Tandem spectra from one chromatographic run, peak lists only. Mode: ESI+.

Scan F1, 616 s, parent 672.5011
[218.134,3];[352.252,31];[353.255,8];[416.253,100];[417.257,30];[418.253,7];[608.502,3];[672.500,28].

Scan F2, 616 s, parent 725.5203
[127.012,1];[211.188,1];[212.190,1];[237.098,1];[285.230,2];[286.237,1];[313.262,1];[469.273,16];[470.275,5];[471.283,1];[495.266,1];[497.305,8];[498.311,3];[558.483,1];[559.489,1];[685.436,2];[722.520,1];[723.544,1];[725.520,100].

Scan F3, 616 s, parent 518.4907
[81.033,3];[94.033,4];[95.053,7];[121.071,5];[123.012,5];[145.075,3];[183.044,3];[193.173,4];[209.056,5];[237.092,4];[250.237,7];[256.243,6];[262.238,100];[263.242,24];[264.249,5];[279.116,3];[280.212,4];[280.247,19];[291.104,3];[515.347,13];[516.359,9];[516.443,4].

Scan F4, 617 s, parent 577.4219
[196.073,1];[321.172,13];[322.174,4];[323.187,3];[324.191,1];[325.202,1];[339.182,2];[340.186,1];[574.449,1];[574.530,1];[575.423,2];[575.464,6];[577.422,100].

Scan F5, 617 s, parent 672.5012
[147.091,5];[150.066,3];[161.110,4];[165.068,2];[175.124,3];[218.135,2];[352.252,41];[353.256,11];[354.266,4];[381.343,4];[416.253,100];[417.256,24];[418.252,7];[608.501,18];[609.507,6];[669.476,4];[669.584,6];[670.492,4];[670.570,4];[672.500,83].

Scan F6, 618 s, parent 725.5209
[181.062,4];[237.094,5];[285.232,6];[295.106,4];[311.246,11];[313.264,15];[367.322,4];[377.300,8];[400.283,4];[469.272,20];[470.277,6];[497.303,8];[549.486,10];[558.488,7];[659.517,5];[685.441,20];[686.437,8];[722.496,7];[722.537,8];[723.487,7];[723.549,12];[725.519,100].

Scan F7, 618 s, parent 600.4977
[133.074,15];[145.078,20];[161.108,15];[165.065,14];[171.097,13];[179.123,25];[187.125,16];[195.072,14];[211.132,15];[235.117,14];[237.089,13];[281.175,14];[299.186,27];[314.241,15];[341.206,41];[343.215,27];[345.232,38];[539.437,15];[597.449,100];[597.528,16];[598.456,69];[598.574,19].

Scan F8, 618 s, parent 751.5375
[239.221,2];[294.306,1];[307.288,1];[313.266,2];[314.267,1];[320.138,1];[361.265,2];[362.270,1];[392.289,1];[447.290,1];[469.273,3];[470.273,1];[475.318,1];[495.290,5];[496.290,2];[497.305,12];[498.309,3];[499.316,1];[523.318,1];[748.545,1];[749.554,2];[751.536,100].

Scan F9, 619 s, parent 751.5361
[105.040,1];[239.219,1];[307.294,1];[311.249,1];[313.261,2];[361.263,2];[362.267,1];[383.361,1];[392.290,1];[469.272,2];[470.281,1];[475.321,1];[495.290,6];[496.294,1];[497.305,14];[498.309,4];[499.306,1];[523.323,1];[748.536,1];[749.551,2];[751.535,100].

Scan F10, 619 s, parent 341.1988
[123.011,4];[133.076,3];[149.073,2];[183.044,3];[197.055,3];[197.093,3];[209.065,5];[241.091,2];[279.089,2];[301.060,2];[339.180,13];[341.199,100].

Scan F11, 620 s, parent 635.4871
[84.994,1];[109.032,1];[109.072,1];[135.089,1];[145.076,1];[149.106,1];[159.094,1];[181.068,1];[185.108,1];[219.083,1];[255.190,1];[295.173,1];[351.179,1];[353.221,8];[354.226,2];[355.183,2];[355.216,1];[606.614,1];[632.496,3];[633.456,3];[633.483,4];[635.487,100].

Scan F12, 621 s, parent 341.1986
[109.035,5];[113.032,3];[123.013,4];[165.027,3];[253.126,3];[339.134,6];[339.183,14];[341.199,100].

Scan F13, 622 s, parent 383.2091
[67.016,5];[109.071,7];[121.071,5];[123.013,5];[123.089,6];[133.076,6];[135.090,7];[149.037,9];[163.049,6];[197.056,9];[209.061,11];[235.113,5];[237.100,7];[251.109,4];[253.121,5];[307.133,6];[323.185,20];[324.190,6];[325.203,24];[341.199,9];[381.182,7];[383.210,100].

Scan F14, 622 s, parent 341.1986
[97.034,6];[133.072,3];[194.868,3];[209.061,6];[279.100,4];[339.182,12];[341.199,100].

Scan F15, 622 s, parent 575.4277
[107.055,1];[123.051,1];[163.091,1];[179.122,1];[191.011,1];[196.076,1];[255.105,1];[317.196,2];[317.240,1];[321.172,2];[323.188,2];[351.168,3];[463.298,26];[464.299,5];[465.304,1];[572.509,2];[572.554,1];[573.321,1];[573.402,3];[573.450,8];[573.500,3];[575.426,100].

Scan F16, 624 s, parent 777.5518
[97.032,1];[111.016,1];[120.936,2];[163.985,3];[184.052,3];[313.264,3];[337.264,1];[369.099,2];[401.129,3];[463.225,1];[497.304,15];[498.308,4];[500.231,2];[521.307,6];[522.308,3];[633.525,2];[731.503,4];[732.505,3];[733.517,2];[774.546,7];[775.552,4];[777.552,100].

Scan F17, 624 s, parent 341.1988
[95.054,4];[123.015,7];[137.071,4];[175.090,4];[183.042,9];[193.064,5];[197.094,5];[203.085,4];[209.062,6];[297.155,4];[339.134,4];[339.184,17];[341.200,100].

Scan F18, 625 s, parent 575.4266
[97.031,6];[135.084,7];[163.084,6];[173.109,6];[179.121,7];[181.065,7];[187.126,7];[195.072,6];[199.125,5];[209.060,6];[317.197,14];[320.251,6];[321.171,7];[322.177,6];[323.189,16];[331.250,5];[341.198,6];[463.297,22];[572.501,62];[573.449,49];[573.503,63];[575.427,100].

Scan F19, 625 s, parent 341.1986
[113.028,5];[133.037,6];[133.073,4];[137.031,4];[157.077,8];[163.048,4];[179.084,5];[183.042,5];[193.068,4];[209.061,11];[237.088,4];[296.320,4];[339.128,6];[339.186,19];[341.198,100].

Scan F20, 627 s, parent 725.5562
[104.075,1];[123.088,2];[186.129,1];[293.199,2];[337.259,2];[452.400,2];[469.310,39];[470.314,10];[471.315,3];[495.264,4];[551.328,2];[593.510,2];[607.393,2];[608.394,2];[663.465,2];[664.456,1];[685.434,5];[686.444,2];[722.579,2];[723.534,3];[723.591,2];[725.555,100].

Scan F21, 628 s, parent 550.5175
[105.040,3];[119.056,3];[121.072,4];[133.076,4];[135.090,3];[149.073,3];[217.061,2];[237.091,3];[256.249,17];[257.252,4];[259.226,6];[264.255,5];[276.256,100];[277.257,17];[278.263,3];[294.266,9];[295.263,3];[296.320,4];[298.333,2];[325.201,3];[352.312,5];[547.367,3].

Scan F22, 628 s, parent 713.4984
[109.070,12];[135.089,11];[149.110,9];[184.051,11];[315.181,37];[315.221,18];[331.183,9];[333.192,12];[336.315,17];[337.202,56];[369.345,11];[397.227,34];[398.227,11];[432.249,9];[578.515,10];[653.477,100];[654.481,50];[655.486,20];[710.619,9];[711.542,26];[711.634,12];[713.504,65].

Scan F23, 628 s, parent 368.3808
[107.054,10];[121.073,13];[137.070,6];[183.042,6];[193.066,6];[197.056,6];[237.092,7];[325.205,9];[366.189,5];[368.379,100].

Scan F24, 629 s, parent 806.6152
[803.613,1];[804.621,1];[806.615,100].

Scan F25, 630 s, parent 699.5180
[97.069,5];[109.069,5];[119.058,3];[147.091,4];[175.125,3];[201.142,4];[255.195,4];[283.193,3];[289.201,4];[311.263,7];[315.220,4];[317.236,4];[355.215,100];[356.219,28];[639.497,100];[640.502,44];[641.502,10];[645.370,3];[696.530,9];[696.617,4];[697.529,11];[699.521,59].

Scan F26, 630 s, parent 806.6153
[803.615,1];[806.615,100].

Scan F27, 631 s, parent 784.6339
[147.089,4];[247.226,5];[259.228,18];[260.229,4];[264.254,3];[276.255,100];[277.258,21];[294.267,10];[328.310,19];[329.313,5];[394.362,5];[406.365,3];[424.374,14];[425.375,4];[586.556,32];[587.559,14];[588.569,10];[589.569,4];[604.566,17];[605.567,7];[766.621,11];[767.629,6].

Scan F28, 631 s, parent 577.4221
[81.036,2];[121.073,1];[123.011,1];[133.073,1];[137.103,1];[163.052,4];[182.059,1];[189.070,1];[307.176,1];[321.171,5];[322.173,1];[323.186,23];[324.189,5];[325.201,3];[339.181,3];[351.167,1];[574.402,1];[574.449,2];[574.522,3];[575.341,1];[575.419,7];[577.421,100].

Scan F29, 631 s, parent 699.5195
[83.052,18];[97.069,35];[147.091,17];[161.111,20];[215.161,16];[229.180,18];[255.195,34];[311.263,23];[317.162,23];[317.235,27];[355.214,98];[356.220,23];[409.375,40];[639.495,100];[640.501,39];[641.504,22];[645.363,57];[646.374,16];[696.538,35];[697.491,48];[697.538,46];[699.528,92].

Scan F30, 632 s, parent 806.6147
[109.066,1];[121.074,1];[128.114,1];[133.076,1];[175.125,1];[181.061,1];[210.165,1];[211.167,1];[224.185,1];[243.195,1];[369.339,1];[377.293,1];[482.322,1];[738.579,1];[739.566,1];[740.589,1];[802.615,1];[803.586,2];[803.623,2];[804.618,2];[804.696,1];[806.615,100].

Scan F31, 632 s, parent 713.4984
[168.048,20];[181.063,9];[231.193,6];[315.185,7];[315.221,11];[319.175,7];[336.319,44];[337.202,45];[337.318,11];[338.207,9];[347.205,7];[375.245,6];[397.229,30];[398.231,8];[454.291,32];[455.296,7];[460.346,8];[653.477,100];[654.481,34];[710.541,63];[711.542,46];[713.503,49].

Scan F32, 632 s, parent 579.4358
[123.090,2];[137.107,2];[177.066,3];[197.054,2];[279.103,2];[323.187,100];[324.190,26];[325.203,14];[327.180,2];[576.418,2];[577.419,28];[579.436,59].

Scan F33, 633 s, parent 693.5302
[107.055,4];[123.015,4];[128.116,7];[152.045,5];[186.125,7];[191.085,4];[317.163,6];[369.185,5];[374.299,6];[438.295,5];[460.371,4];[494.489,10];[560.500,16];[630.543,8];[631.542,4];[690.521,7];[690.566,10];[691.378,5];[691.470,10];[691.512,11];[691.587,5];[693.526,100].

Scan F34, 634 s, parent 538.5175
[252.252,10];[253.258,3];[256.247,3];[264.254,100];[265.258,21];[282.266,19];[283.270,4];[520.506,3].

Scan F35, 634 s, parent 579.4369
[123.012,10];[137.107,13];[161.074,8];[161.108,8];[165.104,8];[181.060,9];[264.253,9];[282.272,10];[321.166,9];[323.184,77];[324.196,11];[325.200,67];[326.210,9];[349.192,8];[351.166,8];[516.484,10];[576.383,9];[576.453,14];[577.280,10];[577.325,12];[577.418,75];[579.437,100].

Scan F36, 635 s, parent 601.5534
[109.070,2];[119.058,2];[123.053,3];[123.087,2];[165.066,3];[179.121,41];[180.124,5];[317.276,4];[321.233,3];[343.215,3];[345.230,2];[349.267,4];[359.286,8];[360.294,6];[377.294,21];[378.301,7];[545.502,3];[598.505,4];[598.570,4];[599.466,8];[599.540,6];[601.555,100].

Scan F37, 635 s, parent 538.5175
[252.253,11];[253.257,2];[256.248,3];[264.254,100];[265.257,20];[282.265,17];[283.269,4];[520.505,2].

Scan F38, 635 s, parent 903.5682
[503.240,10];[504.241,4];[521.253,7];[537.246,16];[538.255,29];[539.257,10];[565.244,24];[566.246,12];[581.274,11];[582.279,4];[606.246,4];[607.256,18];[608.258,6];[624.256,8];[625.265,98];[626.269,37];[627.270,8];[799.559,3];[885.556,26];[886.562,17];[887.563,6];[903.567,100].

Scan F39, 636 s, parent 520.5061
[252.251,8];[253.260,2];[264.254,100];[265.257,16];[282.266,18];[283.268,3];[500.480,3];[517.362,4];[518.377,2].

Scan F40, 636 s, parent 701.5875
[83.051,31];[97.069,100];[135.090,27];[147.091,31];[149.107,34];[159.093,25];[161.108,56];[163.124,32];[201.144,30];[215.161,44];[255.196,90];[297.245,32];[311.261,77];[319.174,26];[357.232,61];[409.375,79];[410.378,26];[641.510,66];[642.518,71];[698.521,29];[699.544,42];[699.609,24].

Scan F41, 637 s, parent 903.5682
[503.243,16];[504.245,6];[521.254,7];[537.248,18];[538.256,43];[539.258,15];[565.245,32];[566.247,15];[567.248,4];[581.274,10];[582.277,4];[606.246,6];[607.254,20];[608.259,9];[624.260,9];[625.265,100];[626.270,47];[627.272,9];[885.560,28];[886.560,17];[887.563,5];[903.568,91].

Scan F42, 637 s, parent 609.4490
[95.052,2];[107.054,3];[121.073,4];[135.089,4];[147.091,3];[173.108,3];[183.096,3];[197.110,4];[201.109,3];[211.129,3];[253.179,4];[281.181,3];[299.188,3];[340.313,4];[352.386,2];[353.200,100];[354.203,31];[355.209,5];[379.274,5];[607.325,3];[607.490,28];[609.449,69].

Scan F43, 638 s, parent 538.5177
[123.012,4];[173.110,3];[177.067,5];[195.078,3];[252.255,15];[256.250,6];[263.242,4];[264.254,100];[265.258,27];[282.265,43];[283.272,8];[284.278,6];[293.122,3];[299.293,6];[300.315,4];[311.286,4];[349.151,3];[363.162,3];[391.195,3];[535.252,3];[535.423,3];[536.610,15].

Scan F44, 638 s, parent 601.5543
[105.037,2];[123.052,5];[159.092,3];[161.109,2];[179.121,31];[180.121,4];[191.008,4];[316.253,7];[321.234,4];[331.250,5];[347.188,5];[349.262,9];[359.286,7];[360.287,3];[377.295,16];[378.303,7];[535.428,7];[545.488,3];[599.405,6];[599.465,8];[599.532,5];[601.553,100].

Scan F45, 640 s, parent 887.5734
[515.243,3];[531.240,12];[532.240,5];[548.241,8];[549.248,13];[550.251,5];[559.231,10];[560.232,5];[591.259,100];[592.263,42];[593.268,8];[607.257,5];[608.263,26];[609.269,92];[610.272,33];[611.275,7];[869.565,8];[870.564,6];[884.626,3];[885.560,11];[887.573,51].

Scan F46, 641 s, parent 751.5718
[95.056,1];[97.070,1];[119.056,1];[123.088,1];[203.158,1];[269.213,1];[294.303,1];[295.309,1];[307.286,1];[347.214,1];[361.264,9];[362.269,3];[392.284,2];[393.292,1];[469.312,2];[470.321,1];[611.544,1];[612.547,1];[709.526,1];[749.534,1];[749.578,1];[751.572,100].

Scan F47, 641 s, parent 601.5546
[123.057,2];[167.119,3];[179.122,26];[180.125,3];[193.136,2];[289.240,2];[293.199,3];[316.252,7];[321.233,3];[331.256,6];[349.263,12];[350.269,3];[359.285,7];[360.287,2];[377.297,10];[378.301,4];[545.485,3];[598.574,2];[599.349,2];[599.463,7];[599.536,5];[601.554,100].

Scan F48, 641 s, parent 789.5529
[184.049,3];[207.087,2];[209.062,1];[217.065,1];[233.062,1];[279.073,11];[280.078,2];[297.086,5];[298.089,3];[305.162,2];[353.148,2];[505.277,2];[617.406,4];[674.459,2];[677.430,5];[678.430,2];[729.525,9];[730.527,6];[785.576,2];[786.588,17];[787.603,11];[789.552,100].

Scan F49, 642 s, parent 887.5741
[531.238,11];[532.239,4];[548.239,4];[549.248,10];[550.251,4];[559.233,10];[560.237,4];[590.253,3];[591.260,100];[592.263,36];[593.268,9];[594.268,3];[607.258,2];[608.263,20];[609.272,55];[610.274,25];[611.277,4];[869.564,12];[870.564,7];[884.627,4];[885.556,8];[887.573,26].

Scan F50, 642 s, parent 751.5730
[97.034,1];[119.058,1];[135.093,1];[161.107,1];[201.145,1];[203.161,1];[269.216,1];[307.288,1];[348.221,1];[361.265,10];[362.269,2];[383.364,1];[389.296,1];[392.286,3];[469.311,2];[597.444,1];[611.538,1];[667.530,1];[685.535,1];[748.600,1];[749.570,1];[751.573,100].

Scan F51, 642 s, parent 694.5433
[97.069,1];[152.042,1];[228.181,1];[374.295,11];[375.299,3];[376.306,1];[383.351,1];[438.297,26];[439.298,9];[440.299,2];[473.428,1];[559.503,1];[560.506,1];[579.387,1];[630.545,28];[631.548,13];[632.552,3];[691.512,12];[692.386,1];[692.447,2];[692.517,10];[694.544,100].

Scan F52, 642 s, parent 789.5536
[184.051,3];[207.084,3];[217.069,3];[224.185,2];[235.080,4];[251.079,2];[261.062,2];[279.074,18];[280.076,2];[297.084,12];[353.150,4];[617.404,8];[618.405,3];[674.472,4];[677.427,3];[729.533,16];[730.538,7];[731.543,2];[786.585,19];[787.520,2];[787.592,12];[789.554,100].

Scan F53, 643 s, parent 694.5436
[152.044,2];[228.180,2];[279.218,1];[374.295,17];[375.300,6];[376.309,1];[438.296,32];[439.301,11];[440.295,3];[473.425,1];[494.497,1];[559.504,1];[579.387,1];[630.545,28];[631.546,14];[632.555,3];[679.516,1];[680.531,1];[691.514,10];[692.524,6];[692.619,1];[694.544,100].

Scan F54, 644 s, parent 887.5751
[503.242,2];[531.240,8];[532.233,3];[548.238,4];[549.245,5];[559.233,8];[560.234,3];[590.251,3];[591.261,100];[592.263,37];[593.271,10];[607.254,3];[608.264,18];[609.271,47];[610.275,18];[611.281,5];[869.565,12];[870.571,7];[884.623,9];[885.560,7];[885.633,8];[887.572,26].

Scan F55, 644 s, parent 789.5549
[184.053,3];[207.082,4];[217.068,2];[233.064,4];[235.081,3];[251.077,3];[261.062,2];[279.073,18];[280.074,4];[297.086,6];[353.153,3];[505.280,2];[617.406,6];[618.400,2];[674.464,2];[677.422,5];[729.534,10];[730.543,3];[731.533,2];[786.594,17];[787.602,12];[789.552,100].

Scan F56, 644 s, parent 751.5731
[135.091,7];[147.093,5];[165.067,5];[203.160,4];[210.167,6];[269.213,4];[294.303,8];[307.289,9];[361.264,42];[362.268,12];[375.245,7];[389.296,5];[392.288,12];[469.304,4];[611.541,7];[612.543,6];[694.541,5];[748.557,5];[749.413,6];[749.502,4];[749.579,9];[751.572,100].

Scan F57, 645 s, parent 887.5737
[531.236,11];[532.242,5];[548.244,3];[549.248,12];[550.256,4];[559.233,8];[560.238,4];[591.261,100];[592.263,41];[593.268,8];[608.266,17];[609.271,47];[610.275,19];[611.272,3];[869.560,12];[870.566,8];[871.571,2];[884.625,5];[885.557,4];[885.635,4];[887.572,28].

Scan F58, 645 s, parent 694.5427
[123.014,2];[128.115,1];[147.089,2];[228.182,2];[268.213,1];[374.297,9];[375.300,5];[423.275,1];[438.297,30];[439.303,5];[440.293,2];[473.424,2];[559.502,2];[615.547,1];[630.546,25];[631.547,10];[632.544,2];[679.522,2];[691.519,9];[692.517,6];[692.623,3];[694.543,100].

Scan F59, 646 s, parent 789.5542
[124.059,3];[184.051,2];[203.161,2];[205.068,2];[233.062,2];[251.076,6];[261.057,3];[279.073,24];[280.076,6];[297.084,15];[298.088,6];[353.148,3];[354.157,2];[445.370,3];[617.397,2];[677.430,4];[729.538,12];[730.531,2];[786.599,12];[787.552,4];[787.612,9];[789.551,100].

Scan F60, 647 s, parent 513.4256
[115.048,1];[123.014,1];[151.009,1];[161.076,1];[177.109,1];[179.045,1];[183.044,1];[197.057,1];[209.060,1];[228.223,1];[237.093,2];[256.247,11];[257.249,2];[283.250,13];[284.255,2];[311.283,1];[356.383,2];[357.381,1];[510.268,1];[510.468,1];[511.405,1];[513.424,100].

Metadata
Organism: Sarcophyton glaucum
Instrument: maXis
Preparation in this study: Dried coral extracted with dichloromethane-methanol (1:1); reverse-phase C18 LC, ESI positive mode on a Bruker maXis QTOF.
Run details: extract: dichloromethane-methanol (1:1); method: C18 reverse phase, ESI positive, maXis; setting: marine, 5-30 m depth; material: soft coral, dried
Project: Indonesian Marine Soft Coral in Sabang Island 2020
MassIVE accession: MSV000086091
